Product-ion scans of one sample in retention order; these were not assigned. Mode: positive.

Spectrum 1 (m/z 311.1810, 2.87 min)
# 30-100%
129.102; 84.081
# 5-30%
286.139; 240.133; 228.166; 226.156; 210.156; 205.101; 195.112; 185.093; 183.151; 150.060; 140.106; 130.100; 111.091; 84.045; 72.083; 70.066

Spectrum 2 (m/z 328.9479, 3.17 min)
# 30-100%
129.102; 84.082
# 5-30%
244.167; 238.153; 231.123; 226.156; 195.108; 185.128; 183.149; 169.134; 167.121; 157.100; 147.114; 139.125; 130.086; 110.071; 72.082; 70.066

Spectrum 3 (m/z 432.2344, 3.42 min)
# 30-100%
383.203; 382.701; 373.183; 356.158; 275.151; 189.085; 169.133; 157.098; 136.075; 70.067
# 5-30%
428.258; 326.157; 269.125; 251.113; 217.080; 175.116; 115.085; 112.088

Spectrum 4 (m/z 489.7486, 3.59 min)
# 30-100%
382.701; 187.108
# 5-30%
451.270; 383.201; 356.157; 299.081; 269.126; 263.139; 217.082; 205.038; 189.086; 188.110; 169.098; 157.098; 142.086; 136.076; 127.085; 70.066

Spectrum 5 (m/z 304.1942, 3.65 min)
# 30-100%
197.129; 169.133
# 5-30%
296.196; 198.131; 170.137; 116.069; 70.065
# 0-5%
213.119; 184.139; 120.083; 72.083

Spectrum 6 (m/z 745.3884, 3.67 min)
# 30-100%
745.391; 703.350; 702.349; 516.282; 488.288; 230.114
# 5-30%
517.285; 498.274; 497.271; 489.292; 432.704; 369.214; 341.220; 240.170; 240.098; 231.114; 183.150; 155.081

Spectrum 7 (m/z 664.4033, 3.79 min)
# 30-100%
664.403; 550.343; 549.340; 436.256; 408.261; 129.102
# 5-30%
622.029; 522.348; 521.345; 451.274; 450.271; 437.258; 418.245; 409.265; 341.254; 337.186; 209.091; 181.096

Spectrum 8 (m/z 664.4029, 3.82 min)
# 30-100%
664.403; 550.342; 549.339; 521.344; 436.256; 408.262; 129.102
# 5-30%
622.029; 551.345; 522.347; 450.271; 437.259; 418.245; 409.264; 341.252; 337.186; 209.092; 181.097

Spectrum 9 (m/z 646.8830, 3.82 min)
# 30-100%
244.129
# 5-30%
634.429; 245.132; 226.155; 217.119; 201.123; 173.128; 147.076
# 0-5%
635.433; 325.226; 227.157; 227.100; 216.096; 130.048; 70.065

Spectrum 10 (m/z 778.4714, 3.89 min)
# 30-100%
566.357; 549.345; 548.344; 449.277
# 5-30%
761.475; 760.460; 567.357; 550.358; 520.349; 467.286; 450.284; 422.285; 421.280; 368.219; 350.205; 251.141; 223.144; 213.124

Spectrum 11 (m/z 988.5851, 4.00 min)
# 30-100%
988.584
# 5-30%
746.460; 745.459; 550.345; 549.335; 440.255; 244.131
# 0-5%
717.476; 632.365; 553.339; 533.303; 521.350; 450.271; 437.254; 436.257; 418.249; 337.189

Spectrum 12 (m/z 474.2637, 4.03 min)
# 30-100%
229.155
# 5-30%
432.236; 429.204; 421.220; 319.677; 319.183; 296.174; 240.161; 239.149; 230.155; 216.126; 211.113; 206.121; 197.115; 183.153; 180.101; 127.085; 70.067

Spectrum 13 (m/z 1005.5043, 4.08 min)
# 30-100%
1005.503
# 5-30%
777.400; 776.398; 748.405; 598.319; 497.271; 230.113
# 0-5%
988.477; 778.404; 749.407; 613.335; 599.321; 566.263; 509.236; 440.253; 403.197; 369.212; 341.218

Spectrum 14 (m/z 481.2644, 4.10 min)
# 30-100%
481.265; 424.725
# 5-30%
444.245; 425.728; 425.228; 410.253; 393.229; 229.154; 217.132; 155.080; 127.087; 70.066
# 0-5%
353.196; 336.205; 254.153; 226.156; 169.117; 112.088

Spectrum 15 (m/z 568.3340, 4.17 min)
# 30-100%
197.128; 169.134
# 5-30%
568.336; 410.254; 393.224; 360.192; 310.211; 302.152; 263.138; 217.135; 198.131; 170.137; 155.081; 127.086; 116.072; 70.067
# 0-5%
367.231; 226.153

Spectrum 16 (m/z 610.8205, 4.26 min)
# 30-100%
263.139; 226.155; 217.134
# 5-30%
489.238; 389.221; 365.696; 326.172; 320.162; 264.144; 245.128; 218.137; 197.129; 181.098; 169.135; 166.085; 129.104; 120.081; 70.066

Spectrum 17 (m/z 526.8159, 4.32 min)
# 30-100%
229.155
# 5-30%
523.338; 442.270; 441.762; 410.250; 398.746; 393.228; 342.206; 313.692; 254.154; 240.160; 230.158; 171.114; 169.133; 155.082; 127.087; 86.096; 70.066

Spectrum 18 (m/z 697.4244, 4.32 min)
# 30-100%
469.277; 356.193; 243.109; 229.154
# 5-30%
697.426; 470.280; 452.262; 451.267; 357.196; 342.239; 339.167; 338.182; 328.198; 311.171; 244.111; 226.083; 225.098; 198.087

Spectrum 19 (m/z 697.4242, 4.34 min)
# 30-100%
469.278; 356.193; 243.109
# 5-30%
697.424; 470.279; 451.268; 357.198; 342.235; 339.168; 338.180; 328.206; 311.172; 244.108; 229.156; 226.087; 225.097; 198.088; 86.101

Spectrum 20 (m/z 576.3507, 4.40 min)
# 30-100%
229.154; 185.164
# 5-30%
474.280; 470.274; 441.763; 410.249; 393.223; 270.179; 230.158; 213.160; 186.168; 169.133; 155.082; 86.097
# 0-5%
313.691; 254.149; 127.086; 70.066

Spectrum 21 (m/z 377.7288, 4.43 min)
# 30-100%
296.197; 197.128; 169.134
# 5-30%
367.270; 297.201; 294.182; 263.140; 198.132; 184.141; 170.134; 70.066
# 0-5%
365.256; 195.113

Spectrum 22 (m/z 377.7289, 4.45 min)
# 30-100%
296.196; 197.128; 169.134
# 5-30%
367.268; 360.191; 297.198; 294.182; 263.139; 198.130; 170.136; 70.066
# 0-5%
365.256; 199.142; 195.115; 120.081

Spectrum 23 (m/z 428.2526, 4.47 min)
# 30-100%
397.246; 298.177; 296.197; 263.138; 199.108; 197.128; 171.112; 169.133; 70.066
# 5-30%
398.250; 395.267; 369.249; 299.180; 280.167; 236.139; 199.141; 198.132; 72.082

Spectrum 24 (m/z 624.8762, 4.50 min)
# 30-100%
622.029
# 5-30%
623.032; 540.006
# 0-5%
558.017; 477.989; 169.133

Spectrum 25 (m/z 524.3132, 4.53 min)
# 30-100%
249.159; 136.076
# 5-30%
514.371; 401.289; 371.192; 288.203; 277.154; 271.175; 258.108; 240.098; 137.079; 86.097
# 0-5%
253.163; 250.164; 243.135; 214.154; 129.065; 119.049

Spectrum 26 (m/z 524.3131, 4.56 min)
# 30-100%
136.075
# 5-30%
521.793; 521.291; 515.372; 401.295; 397.191; 392.205; 288.203; 277.155; 258.105; 253.165; 249.160; 243.133; 240.101; 137.077; 86.097

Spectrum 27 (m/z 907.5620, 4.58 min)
# 30-100%
907.561; 679.414; 566.330; 453.246
# 5-30%
681.420; 680.417; 662.388; 651.419; 567.333; 549.303; 539.338; 538.335; 454.249; 425.251; 340.162; 339.203; 229.155; 226.117

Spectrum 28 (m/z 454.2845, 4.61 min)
# 30-100%
340.161; 229.154; 226.117; 86.097
# 5-30%
436.218; 425.255; 408.224; 356.194; 341.167; 339.203; 323.136; 321.193; 312.170; 226.084; 211.145; 198.124; 198.085; 70.067

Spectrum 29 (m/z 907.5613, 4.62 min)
# 30-100%
907.561; 905.480; 735.369; 679.415; 566.331; 491.250; 453.247; 227.102
# 5-30%
736.377; 680.418; 567.334; 538.337; 492.254; 471.222; 340.165; 326.170; 245.130; 217.134

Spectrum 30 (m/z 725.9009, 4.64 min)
# 30-100%
245.113
# 5-30%
624.373; 607.351; 606.360; 584.328; 583.323; 525.303; 508.276; 455.269; 409.208; 395.268; 355.164; 342.184; 296.196; 246.117; 230.112; 197.130; 169.134

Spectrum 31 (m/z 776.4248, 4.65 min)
# 30-100%
583.324; 245.114
# 5-30%
726.426; 725.416; 707.406; 626.349; 608.335; 584.327; 527.281; 455.270; 397.242; 395.267; 355.162; 342.182; 331.162; 296.194; 230.111; 197.128

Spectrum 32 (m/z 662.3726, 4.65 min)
# 30-100%
245.113
# 5-30%
593.366; 584.326; 583.325; 497.315; 496.313; 455.266; 427.270; 398.249; 397.244; 355.161; 342.181; 298.176; 297.188; 296.197; 246.116; 199.108; 197.129

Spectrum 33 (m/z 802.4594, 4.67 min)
# 30-100%
583.324; 471.330; 331.161; 296.196; 230.114; 226.154; 197.129
# 5-30%
725.417; 549.320; 496.314; 455.264; 397.243; 395.263; 342.183; 298.175; 227.101; 199.107; 169.134

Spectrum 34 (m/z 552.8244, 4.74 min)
# 30-100%
221.092; 193.097; 136.075
# 5-30%
529.347; 514.371; 401.287; 371.192; 334.177; 288.203; 271.177; 258.108; 253.164; 243.134; 240.098; 215.139; 194.100; 137.079; 86.097

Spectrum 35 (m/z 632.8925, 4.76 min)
# 30-100%
517.812; 503.814; 461.769; 461.269; 447.270; 404.726; 231.170; 211.144; 183.149
# 5-30%
518.312; 462.271; 441.311; 412.742; 399.243; 398.745; 376.218; 86.097; 70.066

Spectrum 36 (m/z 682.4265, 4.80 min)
# 30-100%
511.305; 510.803; 231.170; 213.160; 211.144; 185.164; 183.150; 169.134; 86.097
# 5-30%
624.391; 567.846; 567.345; 553.348; 462.276; 461.269; 441.307; 404.728; 197.127

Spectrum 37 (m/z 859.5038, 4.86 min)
# 30-100%
859.504; 850.997; 850.495; 731.454; 730.953; 441.308; 437.203; 258.108; 240.098; 231.170; 230.114; 197.129; 169.133
# 5-30%
851.500; 731.959; 615.873; 567.314; 310.214

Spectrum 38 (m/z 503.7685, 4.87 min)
# 30-100%
482.257; 481.755; 425.714; 425.212; 402.211; 352.180; 351.680
# 5-30%
482.758; 447.226; 426.214; 402.712; 397.204; 396.699; 352.683; 342.673; 328.676; 303.152; 120.080

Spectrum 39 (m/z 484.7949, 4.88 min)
# 30-100%
397.245; 298.176; 296.197; 199.107; 197.128; 70.066
# 5-30%
468.318; 398.246; 395.264; 369.249; 299.179; 297.195; 280.166; 279.169; 171.112; 169.133; 120.080; 86.098

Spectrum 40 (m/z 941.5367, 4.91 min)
# 30-100%
941.536; 421.172; 292.129; 136.075
# 5-30%
882.997; 826.455; 825.954; 731.454; 730.952; 730.378; 617.294; 441.308; 422.175; 293.132; 275.103; 231.170; 197.128; 181.097

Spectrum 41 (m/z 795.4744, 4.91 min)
# 30-100%
795.474; 441.308; 439.255; 393.250; 326.171; 308.161; 280.166; 231.171; 227.103; 211.144; 209.092; 199.107; 183.149
# 5-30%
478.269; 421.242; 324.228; 197.128; 169.135

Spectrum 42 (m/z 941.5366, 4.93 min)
# 30-100%
941.534; 441.307; 421.172; 292.129; 181.097; 136.075
# 5-30%
731.455; 730.951; 730.379; 617.292; 422.176; 293.133; 275.103; 258.108; 231.170; 211.144; 197.128; 169.133

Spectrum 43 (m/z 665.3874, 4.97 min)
# 30-100%
622.030
# 5-30%
623.032; 405.213; 249.158; 231.172; 136.074; 86.097
# 0-5%
540.012; 277.154; 258.106; 241.081; 197.128; 169.132

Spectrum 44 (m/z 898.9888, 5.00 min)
# 30-100%
726.421; 725.418; 707.408; 626.352; 583.324; 489.238; 340.187; 331.161; 296.197; 227.102
# 5-30%
809.421; 708.408; 584.328; 496.311; 490.240; 455.267; 395.265; 230.113

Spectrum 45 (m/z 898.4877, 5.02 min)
# 30-100%
726.421; 725.420; 707.409; 626.352; 584.327; 583.323; 489.238; 340.186; 331.161; 296.196; 230.113; 227.102
# 5-30%
490.241; 455.269; 395.264; 263.142; 199.107; 197.128

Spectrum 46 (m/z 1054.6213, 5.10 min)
# 30-100%
1054.619; 647.338; 441.308; 292.129; 227.175
# 5-30%
956.548; 939.536; 648.343; 619.345; 534.256; 519.298; 518.297; 421.171; 390.240; 341.182; 258.107; 199.181; 136.077

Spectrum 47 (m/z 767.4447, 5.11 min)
# 30-100%
491.250; 326.171; 227.103; 199.107
# 5-30%
735.373; 729.484; 728.487; 635.373; 522.825; 492.252; 448.789; 400.263; 298.175; 265.154; 245.129; 244.131; 228.108; 217.131

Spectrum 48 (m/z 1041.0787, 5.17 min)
# 30-100%
229.155
# 5-30%
977.542; 876.464; 875.462; 870.961; 870.470; 869.965; 794.476; 751.378; 739.399; 738.894; 613.331; 566.328; 453.247; 425.253; 342.239; 340.161; 230.156

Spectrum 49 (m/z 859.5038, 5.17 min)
# 30-100%
550.286; 441.308; 437.203; 409.209; 338.134; 231.170; 169.133
# 5-30%
812.449; 792.457; 742.444; 736.412; 630.842; 607.309; 551.289; 438.206; 324.227; 211.144; 183.150

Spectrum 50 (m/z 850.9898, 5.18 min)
# 30-100%
550.288; 441.308; 437.203; 409.208; 338.133; 231.171; 211.144; 183.149; 169.133
# 5-30%
735.911; 630.841; 607.307; 551.294; 461.268; 438.207; 410.209; 324.227; 70.066

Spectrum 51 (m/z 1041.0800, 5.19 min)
# 30-100%
229.155
# 5-30%
926.494; 875.461; 870.960; 870.460; 869.958; 794.472; 738.897; 613.336; 566.331; 453.248; 346.179; 342.238; 340.161; 230.158; 226.119; 200.140
# 0-5%
263.137

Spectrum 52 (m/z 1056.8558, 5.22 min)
# 30-100%
922.172; 921.838; 921.512; 731.456; 730.949; 441.307; 421.171; 310.214; 292.128; 258.107; 231.169; 213.159; 197.128; 185.164; 169.133; 136.076; 120.080; 86.096

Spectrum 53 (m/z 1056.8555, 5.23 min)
# 30-100%
922.171; 921.511; 731.456; 730.953; 657.376; 441.306; 421.171; 310.214; 292.129; 258.109; 231.170; 213.159; 197.128; 185.164; 169.133; 136.075; 120.080; 86.098

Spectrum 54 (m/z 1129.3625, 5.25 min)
# 30-100%
641.373; 640.367; 323.170
# 5-30%
787.433; 673.338; 642.376; 622.357; 533.310; 527.276; 526.270; 509.268; 491.263; 410.201; 395.229; 392.193; 377.218; 296.161; 278.148

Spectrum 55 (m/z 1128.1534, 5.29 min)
# 30-100%
1128.156; 794.408; 441.308; 374.244; 261.160
# 5-30%
1013.072; 795.410; 665.367; 537.307; 534.259; 509.313; 442.312; 421.172; 405.212; 375.246; 292.129; 258.108; 233.165

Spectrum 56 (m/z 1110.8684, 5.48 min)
# 30-100%
727.900; 727.401; 726.899; 300.192
# 5-30%
970.521; 935.552; 836.493; 728.400; 583.334; 541.294; 463.254; 453.245; 395.265; 340.164; 296.197; 244.166; 226.117; 201.123

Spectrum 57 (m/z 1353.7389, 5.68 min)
# 30-100%
1071.557; 583.324; 489.238
# 5-30%
1076.580; 1073.558; 1072.558; 936.560; 935.555; 584.326; 541.298; 491.235; 490.240; 463.254; 455.265; 395.266; 340.185; 300.193; 227.103

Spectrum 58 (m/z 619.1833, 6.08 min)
# 30-100%
558.017; 540.006; 477.989
# 5-30%
541.012; 475.992; 457.982; 455.988; 415.973; 413.975; 393.971; 351.962; 331.952; 289.944
# 0-5%
559.013; 395.967; 349.967; 329.957; 269.938

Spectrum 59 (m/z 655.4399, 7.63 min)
# 30-100%
339.214
# 5-30%
340.220; 337.105

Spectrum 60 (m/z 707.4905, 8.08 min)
# 30-100%
707.491
# 5-30%
291.232

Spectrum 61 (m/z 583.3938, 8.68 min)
# 30-100%
583.392
# 5-30%
558.021

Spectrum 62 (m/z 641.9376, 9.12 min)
# 30-100%
641.936; 641.435
# 5-30%
642.434

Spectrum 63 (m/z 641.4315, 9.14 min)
# 30-100%
641.434
# 0-5%
639.412

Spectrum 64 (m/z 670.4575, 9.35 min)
# 30-100%
670.452
# 5-30%
667.408
# 0-5%
175.134

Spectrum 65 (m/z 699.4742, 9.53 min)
# 30-100%
699.476
# 0-5%
117.092

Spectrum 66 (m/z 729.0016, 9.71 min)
# 30-100%
729.002
# 5-30%
447.293

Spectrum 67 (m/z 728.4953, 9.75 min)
# 30-100%
728.495
# 0-5%
563.372

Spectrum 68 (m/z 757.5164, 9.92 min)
# 30-100%
757.519
# 0-5%
755.456; 737.508; 563.372; 505.342; 447.291; 389.254; 184.075; 117.091

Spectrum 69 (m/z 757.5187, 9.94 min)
# 30-100%
757.518
# 0-5%
755.466; 563.378; 505.334; 447.301; 389.256; 186.124; 184.076; 117.091

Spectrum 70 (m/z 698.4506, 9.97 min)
# 30-100%
698.450
# 0-5%
675.945; 675.438; 646.977; 475.287

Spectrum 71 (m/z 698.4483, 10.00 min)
# 30-100%
698.451
# 5-30%
675.951; 675.443; 87.046

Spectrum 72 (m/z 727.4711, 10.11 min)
# 30-100%
727.474
# 0-5%
704.474; 190.899

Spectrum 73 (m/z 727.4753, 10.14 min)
# 30-100%
727.470
# 0-5%
475.284

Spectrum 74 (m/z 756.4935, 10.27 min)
# 30-100%
756.492
# 0-5%
734.492; 475.288; 184.073

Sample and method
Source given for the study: food metagenome
Acquired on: maXis
Extract: ethanol
Material: food and beverage
Method: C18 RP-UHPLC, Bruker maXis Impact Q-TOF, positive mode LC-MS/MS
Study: Global Foodomics dataset 3500
